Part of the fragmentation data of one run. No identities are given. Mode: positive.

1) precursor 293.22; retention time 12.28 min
{149.09, 7}; {150.91, 10}; {159.02, 6}; {160.93, 5}; {162.87, 10}; {165.02, 6}; {168.74, 6}; {173.06, 3}; {175.02, 4}; {176.96, 21}; {178.98, 3}; {191.05, 3}; {229.03, 5}; {239.13, 4}; {247.06, 6}; {257.05, 16}; {275.07, 100}; {276.19, 25}

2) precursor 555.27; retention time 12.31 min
{341.16, 3}; {348.05, 3}; {366.05, 1}; {374.11, 3}; {391.97, 2}; {410.22, 3}; {424.16, 3}; {442.15, 5}; {452.09, 2}; {454.20, 1}; {470.09, 8}; {482.08, 2}; {483.11, 3}; {509.01, 7}; {511.16, 40}; {518.99, 1}; {527.10, 13}; {537.11, 100}

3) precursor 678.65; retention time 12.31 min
{350.33, 32}; {351.03, 76}; {364.50, 29}; {367.93, 54}; {368.60, 26}; {400.45, 29}; {551.39, 45}; {561.24, 58}; {563.99, 48}; {618.36, 36}; {634.14, 27}; {643.27, 82}; {646.28, 81}; {646.96, 64}; {647.61, 47}; {657.12, 30}; {660.44, 72}; {661.49, 100}

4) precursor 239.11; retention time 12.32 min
{112.23, 9}; {122.84, 10}; {151.22, 10}; {156.98, 10}; {158.04, 12}; {168.98, 84}; {171.06, 21}; {174.96, 11}; {182.86, 79}; {192.57, 17}; {196.93, 15}; {197.54, 10}; {203.16, 30}; {206.69, 100}; {207.32, 13}; {211.14, 48}; {221.01, 34}; {224.02, 26}

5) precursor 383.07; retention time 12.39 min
{166.86, 1}; {203.24, 1}; {231.16, 1}; {235.13, 3}; {243.07, 1}; {248.85, 3}; {265.06, 15}; {275.12, 1}; {281.76, 2}; {329.23, 8}; {345.25, 5}; {347.09, 100}; {364.27, 2}; {365.13, 12}; {366.36, 1}; {367.35, 2}; {368.98, 1}; {374.28, 2}

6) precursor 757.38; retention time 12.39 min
{342.24, 7}; {360.03, 41}; {373.40, 3}; {374.10, 3}; {513.14, 20}; {531.13, 100}; {553.26, 5}; {626.20, 3}; {656.12, 5}; {681.76, 3}; {707.36, 9}; {720.41, 3}; {721.34, 3}; {724.64, 6}; {725.26, 48}; {735.43, 3}; {738.43, 12}; {739.16, 41}

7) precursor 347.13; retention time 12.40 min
{175.37, 5}; {210.89, 5}; {211.86, 10}; {230.97, 8}; {259.14, 7}; {269.26, 6}; {279.03, 33}; {279.84, 6}; {287.29, 11}; {288.09, 16}; {300.65, 9}; {311.15, 9}; {312.04, 14}; {314.94, 7}; {328.97, 100}; {330.51, 6}; {337.64, 7}; {338.26, 20}

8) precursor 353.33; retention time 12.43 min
{195.03, 7}; {208.09, 4}; {235.01, 27}; {242.44, 12}; {243.14, 18}; {253.09, 14}; {270.63, 4}; {271.51, 4}; {274.18, 5}; {299.20, 4}; {309.00, 6}; {316.93, 10}; {328.69, 10}; {335.06, 100}; {335.98, 18}; {336.81, 3}; {337.68, 5}; {344.06, 7}

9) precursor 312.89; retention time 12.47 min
{90.88, 6}; {126.74, 7}; {148.85, 23}; {199.10, 5}; {204.20, 7}; {204.86, 100}; {238.27, 13}; {240.95, 6}; {249.07, 10}; {253.01, 4}; {259.67, 10}; {267.29, 7}; {271.25, 7}; {275.07, 4}; {276.90, 5}; {280.36, 4}; {294.99, 51}; {304.12, 9}

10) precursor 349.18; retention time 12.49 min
{173.85, 6}; {213.11, 6}; {219.16, 11}; {221.29, 7}; {230.99, 6}; {233.09, 8}; {247.92, 6}; {249.04, 7}; {279.08, 24}; {289.39, 10}; {290.13, 18}; {295.13, 6}; {313.01, 20}; {317.20, 7}; {331.03, 100}; {332.19, 9}; {339.51, 18}; {340.17, 76}

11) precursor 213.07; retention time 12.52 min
{97.09, 4}; {120.77, 11}; {124.76, 8}; {136.01, 5}; {136.77, 6}; {143.66, 8}; {145.06, 11}; {154.39, 5}; {157.03, 26}; {163.05, 20}; {171.01, 44}; {176.67, 12}; {177.34, 22}; {185.09, 34}; {187.13, 9}; {194.98, 100}; {198.10, 10}; {203.01, 8}

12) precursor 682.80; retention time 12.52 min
{270.17, 13}; {334.84, 12}; {351.95, 36}; {352.91, 56}; {365.33, 6}; {368.55, 13}; {369.58, 50}; {370.45, 100}; {371.59, 6}; {565.00, 48}; {604.39, 10}; {607.15, 7}; {646.04, 23}; {647.11, 25}; {664.23, 33}; {665.13, 85}; {666.65, 9}; {676.15, 11}

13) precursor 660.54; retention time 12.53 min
{301.27, 25}; {363.32, 20}; {364.90, 20}; {368.93, 15}; {456.23, 13}; {541.31, 27}; {547.42, 22}; {562.46, 17}; {564.40, 15}; {567.15, 14}; {592.08, 20}; {601.26, 24}; {608.47, 18}; {628.15, 61}; {642.17, 100}; {643.09, 25}; {644.94, 15}; {651.76, 29}

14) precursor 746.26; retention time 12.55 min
{335.04, 14}; {519.48, 9}; {520.15, 84}; {619.12, 4}; {713.63, 14}; {714.32, 100}; {726.92, 1}

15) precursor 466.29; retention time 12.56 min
{280.17, 6}; {294.21, 1}; {336.20, 3}; {390.19, 1}; {402.25, 14}; {403.28, 2}; {434.25, 100}; {435.19, 17}; {448.18, 5}

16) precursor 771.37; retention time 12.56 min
{360.13, 11}; {545.07, 57}; {567.27, 1}; {623.39, 3}; {721.21, 1}; {739.31, 100}; {752.47, 7}; {753.49, 1}

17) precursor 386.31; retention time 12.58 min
{137.93, 2}; {156.06, 7}; {157.12, 1}; {187.96, 28}; {189.11, 2}; {204.90, 18}; {206.05, 2}; {226.83, 5}; {261.12, 7}; {272.95, 1}; {333.56, 1}; {349.42, 1}; {350.23, 1}; {353.73, 1}; {361.24, 100}; {362.53, 2}; {370.36, 17}; {377.22, 82}

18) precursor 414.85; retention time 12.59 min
{189.93, 15}; {235.14, 18}; {289.03, 14}; {300.17, 24}; {301.15, 23}; {314.50, 19}; {332.91, 14}; {335.20, 31}; {340.47, 18}; {352.60, 29}; {356.37, 21}; {376.40, 17}; {379.43, 18}; {382.97, 19}; {385.76, 32}; {396.40, 100}; {397.41, 35}; {401.09, 16}

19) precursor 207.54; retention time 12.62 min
{85.86, 11}; {104.70, 5}; {106.82, 5}; {122.02, 9}; {132.89, 13}; {136.93, 5}; {147.10, 16}; {150.93, 8}; {165.05, 32}; {170.88, 7}; {180.11, 5}; {188.96, 100}; {189.98, 22}; {192.18, 6}; {195.56, 14}; {202.72, 6}; {203.78, 7}; {204.61, 6}

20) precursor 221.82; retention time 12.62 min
{68.84, 12}; {94.98, 10}; {99.91, 100}; {122.90, 11}; {138.14, 10}; {138.98, 6}; {154.10, 5}; {165.96, 23}; {175.87, 6}; {184.19, 5}; {189.88, 11}; {190.80, 6}; {192.96, 9}; {202.41, 7}; {203.93, 29}; {209.80, 16}; {216.74, 8}; {218.97, 10}

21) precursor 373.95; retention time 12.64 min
{137.97, 18}; {170.03, 41}; {186.06, 3}; {198.93, 2}; {226.93, 18}; {291.28, 4}; {333.56, 2}; {334.63, 13}; {335.48, 3}; {338.32, 3}; {341.79, 8}; {348.63, 70}; {350.62, 2}; {355.13, 16}; {356.16, 5}; {357.72, 100}; {358.91, 2}; {364.59, 7}

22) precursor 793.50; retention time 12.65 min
{452.33, 5}; {475.28, 2}; {501.27, 5}; {533.34, 100}; {534.36, 27}; {535.25, 6}; {536.22, 3}; {567.28, 7}; {568.41, 2}; {676.37, 21}; {677.42, 9}; {692.31, 2}; {694.46, 3}; {708.39, 4}; {735.29, 44}; {736.39, 19}; {750.39, 3}; {761.38, 5}

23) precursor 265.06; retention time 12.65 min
{116.89, 27}; {139.16, 37}; {146.96, 19}; {149.98, 22}; {163.13, 39}; {207.09, 21}; {209.21, 47}; {219.12, 25}; {221.19, 18}; {222.16, 24}; {223.25, 21}; {229.34, 31}; {235.35, 16}; {236.72, 34}; {237.36, 14}; {247.06, 100}; {250.07, 22}; {257.83, 14}

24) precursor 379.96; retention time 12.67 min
{137.92, 6}; {169.94, 24}; {188.06, 53}; {189.00, 6}; {198.92, 4}; {204.87, 52}; {205.86, 5}; {226.88, 6}; {266.42, 8}; {347.14, 6}; {352.34, 3}; {354.16, 81}; {354.89, 47}; {361.22, 4}; {363.13, 36}; {363.84, 11}; {370.29, 100}; {371.27, 7}

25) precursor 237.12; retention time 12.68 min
{153.33, 19}; {157.17, 91}; {167.18, 35}; {177.26, 15}; {180.29, 35}; {181.16, 52}; {185.82, 19}; {190.80, 41}; {195.11, 52}; {208.97, 62}; {211.16, 51}; {213.97, 50}; {216.81, 32}; {219.20, 100}; {221.48, 61}; {222.17, 44}; {227.41, 20}; {234.57, 87}

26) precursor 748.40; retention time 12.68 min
{335.16, 10}; {336.07, 7}; {520.10, 32}; {521.12, 76}; {522.23, 13}; {620.31, 4}; {697.30, 1}; {715.34, 100}; {716.46, 21}; {729.17, 2}

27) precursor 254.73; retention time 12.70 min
{130.03, 21}; {167.04, 31}; {170.06, 61}; {171.85, 63}; {172.99, 23}; {177.15, 50}; {178.18, 100}; {181.00, 20}; {183.06, 41}; {185.19, 51}; {196.99, 42}; {199.06, 46}; {213.06, 40}; {227.15, 61}; {230.49, 19}; {236.14, 39}; {237.08, 87}; {245.64, 22}

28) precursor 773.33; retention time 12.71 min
{360.07, 11}; {361.07, 11}; {362.09, 2}; {545.10, 26}; {546.07, 54}; {547.07, 13}; {645.28, 1}; {739.66, 10}; {740.36, 100}; {741.31, 29}; {754.18, 1}

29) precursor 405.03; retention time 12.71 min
{188.11, 6}; {212.47, 5}; {214.06, 100}; {231.20, 6}; {323.35, 5}; {337.20, 5}; {343.07, 6}; {347.12, 6}; {354.63, 7}; {355.89, 18}; {367.12, 10}; {369.10, 62}; {371.89, 5}; {373.24, 22}; {375.66, 9}; {383.57, 7}; {387.10, 63}; {396.47, 7}

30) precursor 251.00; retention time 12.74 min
{99.74, 14}; {137.90, 7}; {178.01, 6}; {185.13, 6}; {202.86, 9}; {204.86, 8}; {208.12, 6}; {209.97, 7}; {215.10, 19}; {216.74, 9}; {221.80, 19}; {222.90, 100}; {224.69, 11}; {229.99, 7}; {230.93, 9}; {233.05, 16}; {248.26, 11}; {250.88, 39}

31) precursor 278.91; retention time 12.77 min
{148.51, 14}; {149.12, 7}; {155.91, 4}; {163.27, 5}; {197.03, 72}; {198.14, 24}; {199.17, 14}; {200.05, 15}; {204.72, 100}; {207.20, 3}; {209.03, 4}; {210.93, 3}; {220.88, 5}; {234.93, 3}; {243.10, 3}; {258.41, 7}; {260.85, 9}; {270.19, 6}

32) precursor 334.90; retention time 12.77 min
{128.15, 7}; {209.67, 7}; {224.39, 6}; {245.14, 8}; {252.53, 8}; {267.08, 7}; {281.11, 6}; {288.91, 10}; {295.94, 12}; {297.44, 7}; {298.57, 7}; {299.36, 25}; {303.04, 7}; {313.67, 7}; {315.88, 14}; {316.51, 7}; {317.30, 100}; {326.20, 16}

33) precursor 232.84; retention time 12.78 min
{104.94, 4}; {118.60, 6}; {130.86, 7}; {147.06, 7}; {149.27, 9}; {158.91, 20}; {162.06, 4}; {162.92, 14}; {175.10, 7}; {190.92, 77}; {193.62, 6}; {197.00, 18}; {205.15, 13}; {215.01, 28}; {217.13, 100}; {218.24, 18}; {224.12, 19}; {229.18, 13}

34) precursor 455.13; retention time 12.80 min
{263.91, 7}; {280.11, 14}; {336.83, 11}; {347.70, 14}; {355.29, 14}; {359.28, 10}; {373.24, 48}; {375.27, 14}; {395.53, 20}; {396.70, 17}; {397.33, 67}; {409.52, 9}; {416.84, 8}; {419.14, 100}; {423.40, 7}; {424.70, 13}; {437.19, 57}; {445.67, 22}

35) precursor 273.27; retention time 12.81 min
{130.89, 12}; {144.94, 16}; {159.04, 14}; {171.08, 29}; {173.03, 8}; {185.10, 13}; {186.99, 7}; {195.16, 9}; {199.12, 21}; {209.09, 7}; {211.20, 13}; {213.07, 29}; {217.13, 7}; {227.19, 24}; {231.12, 7}; {237.08, 37}; {245.06, 10}; {255.03, 100}

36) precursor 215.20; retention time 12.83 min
{104.86, 6}; {119.05, 27}; {132.93, 8}; {143.05, 5}; {145.05, 21}; {154.93, 12}; {157.12, 5}; {157.85, 13}; {158.87, 37}; {169.03, 7}; {171.11, 24}; {172.96, 54}; {182.36, 16}; {186.88, 37}; {197.09, 100}; {199.95, 15}; {210.84, 5}; {215.03, 35}

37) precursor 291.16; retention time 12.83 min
{135.13, 4}; {151.01, 8}; {157.13, 6}; {171.12, 5}; {174.38, 4}; {175.09, 8}; {189.13, 7}; {196.98, 36}; {206.95, 22}; {213.23, 4}; {217.09, 10}; {226.99, 6}; {233.30, 6}; {248.06, 5}; {255.01, 26}; {273.07, 100}; {273.85, 4}; {274.47, 6}

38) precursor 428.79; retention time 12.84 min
{248.89, 3}; {311.11, 6}; {329.05, 10}; {330.27, 3}; {347.13, 100}; {348.11, 29}; {349.17, 10}; {363.94, 3}; {370.76, 3}; {371.39, 3}; {373.36, 3}; {391.20, 8}; {392.25, 9}; {393.14, 8}; {397.27, 3}; {410.01, 7}; {411.07, 7}; {419.43, 4}

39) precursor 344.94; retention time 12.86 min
{205.07, 43}; {215.17, 30}; {225.18, 23}; {239.17, 21}; {242.77, 24}; {244.34, 25}; {247.04, 29}; {259.12, 22}; {261.16, 58}; {289.13, 29}; {299.53, 34}; {313.11, 26}; {315.51, 24}; {316.29, 78}; {327.18, 100}; {333.65, 61}; {334.31, 21}; {338.58, 21}

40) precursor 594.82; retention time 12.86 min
{379.81, 22}; {402.91, 52}; {404.26, 30}; {431.98, 23}; {461.69, 22}; {478.40, 23}; {507.39, 83}; {538.25, 24}; {544.15, 30}; {548.98, 56}; {558.30, 22}; {559.23, 59}; {562.20, 38}; {563.24, 20}; {567.00, 23}; {576.33, 92}; {577.32, 100}; {578.65, 35}

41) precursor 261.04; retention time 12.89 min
{130.82, 13}; {159.21, 56}; {172.94, 15}; {205.39, 12}; {211.68, 70}; {218.19, 12}; {219.24, 23}; {225.07, 13}; {228.63, 51}; {230.01, 14}; {231.19, 12}; {232.41, 43}; {238.64, 22}; {242.99, 100}; {246.16, 29}; {247.29, 12}; {252.22, 35}; {258.01, 13}

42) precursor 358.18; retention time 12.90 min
{137.75, 15}; {187.97, 25}; {188.91, 45}; {192.91, 14}; {205.10, 21}; {206.13, 12}; {255.07, 16}; {268.98, 21}; {291.87, 26}; {296.22, 15}; {313.11, 17}; {314.40, 11}; {325.97, 17}; {332.63, 20}; {334.54, 20}; {337.31, 12}; {340.27, 100}; {341.28, 31}

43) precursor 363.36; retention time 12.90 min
{193.06, 63}; {221.09, 38}; {247.01, 40}; {250.08, 16}; {264.50, 10}; {265.15, 48}; {266.14, 15}; {293.10, 91}; {305.17, 10}; {310.57, 10}; {312.84, 31}; {314.68, 13}; {326.97, 14}; {331.10, 41}; {333.01, 43}; {344.49, 10}; {345.12, 100}; {346.12, 13}

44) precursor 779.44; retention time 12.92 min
{519.35, 11}; {521.40, 14}; {533.37, 17}; {535.41, 15}; {553.26, 16}; {559.36, 15}; {567.29, 17}; {657.35, 25}; {662.30, 57}; {663.34, 20}; {673.34, 17}; {680.42, 9}; {694.34, 14}; {720.71, 19}; {721.37, 100}; {722.36, 51}; {747.46, 32}; {748.54, 13}

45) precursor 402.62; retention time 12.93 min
{306.17, 4}; {306.79, 66}; {310.38, 3}; {314.12, 8}; {314.89, 100}; {315.75, 28}; {316.63, 41}; {317.24, 17}; {317.85, 2}; {326.59, 5}; {348.26, 2}; {365.27, 4}; {366.17, 2}; {383.99, 3}; {384.78, 2}; {386.31, 4}; {393.01, 13}; {393.77, 2}

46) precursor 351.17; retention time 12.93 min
{214.97, 10}; {233.06, 35}; {247.13, 11}; {251.09, 7}; {275.09, 6}; {287.08, 9}; {291.09, 11}; {292.74, 8}; {300.83, 22}; {315.09, 11}; {319.05, 23}; {321.22, 7}; {332.36, 10}; {333.08, 100}; {334.07, 9}; {336.14, 6}; {341.87, 8}; {342.47, 6}

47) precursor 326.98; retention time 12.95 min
{143.09, 10}; {173.11, 12}; {204.80, 11}; {225.09, 9}; {227.07, 27}; {228.11, 14}; {229.18, 25}; {232.90, 16}; {243.11, 9}; {250.84, 70}; {259.22, 20}; {267.42, 11}; {268.46, 21}; {272.13, 11}; {273.22, 19}; {287.09, 16}; {291.10, 100}; {309.08, 74}

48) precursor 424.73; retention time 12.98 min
{269.41, 22}; {306.75, 32}; {329.17, 45}; {344.94, 28}; {367.16, 21}; {371.16, 17}; {374.29, 27}; {384.21, 22}; {389.15, 100}; {392.19, 49}; {393.15, 26}; {395.48, 19}; {405.34, 25}; {406.15, 72}; {407.01, 86}; {408.00, 25}; {410.09, 22}; {415.21, 54}

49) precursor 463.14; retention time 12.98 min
{249.08, 4}; {279.11, 4}; {289.96, 1}; {311.10, 4}; {313.00, 1}; {329.21, 6}; {345.07, 1}; {347.13, 100}; {349.20, 3}; {366.91, 2}; {381.15, 2}; {383.18, 47}; {403.25, 2}; {405.07, 1}; {424.87, 2}; {426.43, 6}; {427.07, 100}; {445.17, 4}

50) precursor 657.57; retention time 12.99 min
{188.20, 7}; {204.97, 6}; {345.11, 4}; {375.06, 3}; {450.90, 3}; {496.24, 10}; {555.20, 100}; {557.09, 4}; {559.15, 5}; {575.05, 3}; {577.42, 4}; {604.61, 4}; {621.14, 6}; {622.92, 4}; {625.66, 17}; {626.31, 73}; {639.28, 14}; {647.77, 4}

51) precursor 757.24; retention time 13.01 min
{342.32, 1}; {360.08, 20}; {373.96, 7}; {482.23, 2}; {513.32, 3}; {527.30, 3}; {531.02, 30}; {545.10, 29}; {630.24, 1}; {644.31, 3}; {693.36, 1}; {725.31, 100}; {738.43, 7}; {739.40, 17}

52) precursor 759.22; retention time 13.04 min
{360.01, 15}; {361.01, 13}; {362.02, 3}; {373.98, 3}; {374.98, 4}; {528.38, 3}; {530.98, 10}; {532.03, 27}; {533.16, 7}; {545.09, 12}; {546.11, 26}; {547.15, 8}; {631.25, 2}; {645.23, 2}; {726.29, 100}; {727.34, 39}; {740.26, 19}; {741.35, 7}

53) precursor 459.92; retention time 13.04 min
{170.95, 26}; {210.72, 56}; {233.02, 20}; {326.92, 46}; {352.99, 28}; {360.20, 21}; {377.24, 23}; {386.36, 22}; {389.23, 45}; {406.76, 62}; {409.31, 28}; {412.98, 19}; {414.85, 21}; {422.98, 36}; {424.11, 72}; {441.26, 100}; {442.05, 27}; {450.76, 26}

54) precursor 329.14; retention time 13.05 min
{175.00, 4}; {187.03, 6}; {192.95, 3}; {199.09, 5}; {205.02, 4}; {219.00, 7}; {246.11, 5}; {250.74, 9}; {252.77, 8}; {273.06, 7}; {286.71, 4}; {293.10, 7}; {297.19, 6}; {297.81, 6}; {300.49, 13}; {311.17, 100}; {313.62, 10}; {328.90, 12}

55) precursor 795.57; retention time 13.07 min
{533.59, 9}; {534.49, 12}; {535.41, 7}; {536.32, 13}; {568.30, 13}; {672.45, 6}; {676.41, 10}; {677.38, 47}; {678.40, 18}; {688.45, 7}; {695.40, 6}; {709.56, 5}; {735.32, 19}; {736.35, 100}; {737.35, 38}; {738.42, 9}; {762.35, 13}; {763.37, 5}

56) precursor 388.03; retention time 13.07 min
{137.93, 9}; {170.00, 45}; {170.99, 15}; {171.94, 6}; {187.99, 27}; {188.96, 20}; {189.93, 23}; {204.95, 21}; {205.97, 11}; {207.01, 18}; {227.01, 13}; {355.11, 57}; {355.86, 15}; {362.15, 6}; {371.25, 100}; {372.51, 5}; {378.15, 20}; {378.85, 6}

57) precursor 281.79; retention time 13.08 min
{112.20, 10}; {154.93, 98}; {180.97, 9}; {183.35, 24}; {194.30, 22}; {196.15, 14}; {209.09, 12}; {214.89, 12}; {217.02, 13}; {222.09, 15}; {234.86, 13}; {239.69, 11}; {247.42, 25}; {248.56, 16}; {250.06, 15}; {253.77, 52}; {263.78, 100}; {271.91, 12}

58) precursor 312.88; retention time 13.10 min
{90.84, 22}; {149.00, 25}; {190.87, 6}; {204.72, 100}; {210.25, 6}; {238.05, 14}; {238.89, 15}; {252.98, 5}; {253.80, 7}; {256.52, 12}; {267.13, 7}; {270.07, 11}; {271.33, 12}; {284.45, 11}; {294.36, 17}; {295.08, 26}; {303.47, 11}; {312.79, 6}

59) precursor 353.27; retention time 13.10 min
{142.79, 7}; {171.02, 5}; {223.14, 6}; {234.96, 51}; {250.87, 5}; {252.83, 21}; {261.20, 6}; {268.99, 4}; {271.20, 18}; {277.86, 5}; {293.22, 4}; {307.22, 5}; {317.07, 16}; {335.03, 100}; {336.70, 6}; {344.07, 5}; {344.86, 5}; {353.11, 13}

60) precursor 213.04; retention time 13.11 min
{110.89, 38}; {125.83, 8}; {127.07, 17}; {129.01, 8}; {132.99, 32}; {142.88, 26}; {157.19, 58}; {158.53, 17}; {162.79, 25}; {169.28, 19}; {169.89, 11}; {170.96, 100}; {183.08, 8}; {184.17, 47}; {185.10, 72}; {194.99, 91}; {196.17, 9}; {209.75, 9}

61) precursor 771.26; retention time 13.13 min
{356.22, 3}; {374.06, 19}; {496.24, 1}; {527.10, 6}; {545.09, 100}; {644.25, 2}; {707.23, 1}; {739.28, 81}; {753.27, 21}

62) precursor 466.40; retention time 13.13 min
{280.06, 8}; {336.19, 7}; {337.17, 2}; {347.12, 2}; {348.18, 4}; {384.12, 2}; {385.12, 2}; {402.25, 30}; {403.23, 7}; {428.05, 1}; {429.05, 3}; {429.96, 4}; {434.20, 100}; {435.23, 23}; {448.24, 1}

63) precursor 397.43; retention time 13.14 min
{226.85, 19}; {265.40, 16}; {280.87, 27}; {294.36, 33}; {297.11, 23}; {298.38, 18}; {353.13, 17}; {354.14, 32}; {360.85, 46}; {361.52, 29}; {364.90, 32}; {368.46, 37}; {375.61, 17}; {379.13, 100}; {380.14, 24}; {381.12, 21}; {388.07, 69}; {389.12, 42}

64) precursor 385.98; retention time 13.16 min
{138.02, 12}; {169.97, 64}; {187.96, 79}; {188.91, 7}; {198.88, 7}; {205.02, 52}; {206.11, 4}; {226.91, 17}; {273.13, 4}; {284.00, 5}; {342.21, 4}; {354.28, 95}; {356.19, 8}; {361.22, 8}; {370.26, 100}; {373.97, 4}; {377.19, 17}; {377.85, 5}

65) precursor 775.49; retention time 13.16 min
{374.16, 5}; {375.06, 5}; {375.99, 15}; {377.08, 10}; {529.23, 3}; {530.14, 5}; {545.53, 8}; {546.27, 15}; {547.12, 58}; {548.07, 100}; {549.15, 12}; {647.26, 4}; {740.32, 3}; {741.75, 20}; {742.38, 89}; {743.44, 22}; {756.33, 17}; {757.48, 4}

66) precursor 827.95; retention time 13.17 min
{385.09, 57}; {551.46, 28}; {585.43, 28}; {621.32, 29}; {645.29, 39}; {722.58, 62}; {746.98, 33}; {766.78, 39}; {767.77, 34}; {791.03, 43}; {792.20, 55}; {793.65, 48}; {794.57, 82}; {795.41, 42}; {802.75, 51}; {809.37, 100}; {810.26, 47}; {818.77, 51}

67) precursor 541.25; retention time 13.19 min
{276.96, 10}; {280.31, 11}; {363.06, 12}; {369.03, 11}; {421.27, 49}; {424.88, 14}; {458.88, 24}; {468.27, 16}; {476.61, 19}; {483.20, 16}; {497.54, 10}; {502.98, 18}; {505.15, 42}; {509.24, 23}; {523.17, 100}; {525.45, 28}; {526.93, 9}; {531.77, 10}

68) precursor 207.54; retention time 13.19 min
{73.93, 8}; {105.94, 10}; {110.80, 11}; {123.07, 15}; {134.55, 22}; {145.28, 10}; {146.93, 22}; {150.91, 33}; {160.84, 11}; {165.01, 23}; {170.99, 15}; {176.15, 19}; {178.96, 26}; {180.15, 49}; {189.05, 100}; {190.09, 15}; {192.08, 27}; {192.87, 15}

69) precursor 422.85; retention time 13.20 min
{251.01, 50}; {309.21, 23}; {326.00, 28}; {331.23, 20}; {333.51, 22}; {341.42, 19}; {368.15, 25}; {372.12, 14}; {384.12, 93}; {386.14, 77}; {387.09, 63}; {395.14, 25}; {399.94, 48}; {401.84, 37}; {404.20, 83}; {405.05, 100}; {405.74, 18}; {414.28, 14}

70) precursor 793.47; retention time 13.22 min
{533.32, 13}; {534.46, 7}; {535.33, 20}; {536.43, 9}; {567.31, 20}; {568.30, 5}; {671.39, 8}; {676.42, 56}; {677.39, 19}; {687.33, 9}; {692.47, 5}; {694.37, 9}; {708.45, 6}; {734.75, 21}; {735.38, 100}; {736.36, 44}; {761.37, 14}; {762.49, 6}

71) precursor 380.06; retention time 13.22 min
{144.03, 14}; {187.97, 53}; {198.93, 7}; {204.94, 74}; {206.04, 10}; {207.08, 9}; {212.95, 20}; {226.88, 14}; {306.71, 5}; {347.31, 25}; {348.33, 74}; {354.10, 9}; {362.31, 13}; {363.12, 100}; {364.11, 90}; {364.80, 48}; {370.18, 14}; {379.87, 5}

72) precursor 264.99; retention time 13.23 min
{99.87, 44}; {168.97, 100}; {185.14, 60}; {194.16, 65}; {195.12, 70}; {201.10, 57}; {204.92, 49}; {207.05, 41}; {209.28, 80}; {219.00, 60}; {232.89, 49}; {236.20, 42}; {237.15, 43}; {241.87, 49}; {246.75, 99}; {255.12, 51}; {262.43, 83}; {264.88, 53}

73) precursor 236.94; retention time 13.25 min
{109.15, 14}; {129.18, 8}; {131.14, 9}; {155.08, 19}; {157.20, 8}; {160.38, 8}; {167.09, 11}; {173.12, 14}; {181.07, 51}; {195.10, 29}; {208.11, 34}; {209.19, 100}; {219.20, 37}; {220.76, 7}; {222.22, 12}; {226.73, 18}; {229.18, 8}; {236.67, 12}

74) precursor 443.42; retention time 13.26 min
{281.91, 22}; {312.62, 8}; {330.05, 9}; {331.09, 8}; {360.98, 18}; {363.04, 30}; {377.94, 10}; {384.36, 11}; {385.03, 11}; {399.65, 12}; {405.08, 21}; {407.09, 100}; {408.02, 16}; {411.14, 21}; {424.92, 41}; {425.75, 18}; {427.34, 8}; {434.19, 8}

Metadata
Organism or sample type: Hyalidium penicilliforme
Mass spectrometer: LTQ Advantage Max spectrometer
Method: LTQ Advantage Max
Project: Cyanobacteria, Hyalidium penicilliforme
MassIVE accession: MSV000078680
